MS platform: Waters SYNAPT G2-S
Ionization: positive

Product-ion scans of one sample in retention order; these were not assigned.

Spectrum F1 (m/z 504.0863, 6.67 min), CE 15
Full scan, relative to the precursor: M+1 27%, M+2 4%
504.085:100 486.088:28 349.114:21 329.083:33 328.118:16 282.072:15 226.987:14 168.999:23 146.990:13 144.047:16 135.067:10 130.002:15 105.031:10 100.985:10

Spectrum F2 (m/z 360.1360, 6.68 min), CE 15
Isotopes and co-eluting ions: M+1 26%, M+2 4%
353.021:65 343.871:35 320.012:35 281.035:45 252.098:35 232.993:32 226.018:39 208.947:100 202.960:37 130.026:39 129.024:38 125.012:42 121.057:48 109.058:49

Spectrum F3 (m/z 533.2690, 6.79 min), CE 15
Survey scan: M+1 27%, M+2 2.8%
533.269:100 447.235:7 412.151:4 379.243:5 371.713:5 359.241:4 359.215:7 358.240:27 357.239:90 357.200:4 298.121:4 207.854:4 202.987:4 133.103:5

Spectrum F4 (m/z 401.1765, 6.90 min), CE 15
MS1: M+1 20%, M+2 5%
369.242:100 351.235:14 333.221:16 324.158:13 268.181:13 253.156:35 211.148:13 209.133:48 183.120:14 157.104:12 147.120:13 145.100:25 143.089:22 105.069:22

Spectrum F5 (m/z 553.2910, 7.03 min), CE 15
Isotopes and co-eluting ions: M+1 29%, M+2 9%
553.291:85 513.232:25 512.238:37 511.227:100 509.225:28 464.363:37 450.399:29 386.668:23 311.109:24 257.223:26 255.208:26 251.178:26 246.136:29 143.083:23

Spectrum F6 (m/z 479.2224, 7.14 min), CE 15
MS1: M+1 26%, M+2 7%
433.478:29 372.219:39 307.189:57 305.144:28 303.196:53 303.188:100 289.146:29 280.050:33 217.195:37 217.027:38 169.044:67 162.115:54 162.109:34 157.009:30

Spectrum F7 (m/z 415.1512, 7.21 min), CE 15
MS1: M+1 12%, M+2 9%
397.155:35 385.272:57 324.019:35 306.135:52 299.083:80 239.180:39 175.147:46 169.099:46 167.998:42 156.092:43 129.072:43 119.085:61 107.083:86 105.067:100

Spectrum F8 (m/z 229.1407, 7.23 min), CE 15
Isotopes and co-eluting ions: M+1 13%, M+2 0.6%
229.144:69 229.139:63 207.087:89 185.135:28 182.103:29 181.234:100 172.113:42 170.072:31 168.043:43 165.071:49 157.101:42 154.081:91 133.038:62 115.964:26

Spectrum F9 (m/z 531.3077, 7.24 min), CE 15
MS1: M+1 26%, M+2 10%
531.310:53 515.898:51 490.215:59 486.248:45 455.211:53 408.266:45 359.223:96 358.206:57 356.850:45 355.239:45 352.241:42 341.072:59 337.213:46 175.147:100

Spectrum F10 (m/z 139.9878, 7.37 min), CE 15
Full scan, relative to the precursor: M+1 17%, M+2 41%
128.205:100 117.959:69

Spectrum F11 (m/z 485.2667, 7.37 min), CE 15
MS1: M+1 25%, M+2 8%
396.110:56 395.146:44 393.202:44 385.818:53 378.162:51 316.141:68 311.193:100 309.232:41 302.109:58 292.119:42 267.064:58 181.101:46 162.111:46 136.990:53

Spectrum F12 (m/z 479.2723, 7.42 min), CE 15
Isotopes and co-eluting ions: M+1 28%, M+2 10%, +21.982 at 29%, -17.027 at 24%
441.192:15 347.236:41 347.227:15 330.207:24 304.226:38 302.209:34 287.217:11 286.216:13 284.202:15 258.221:16 146.057:12 123.055:100 122.986:15 106.028:19
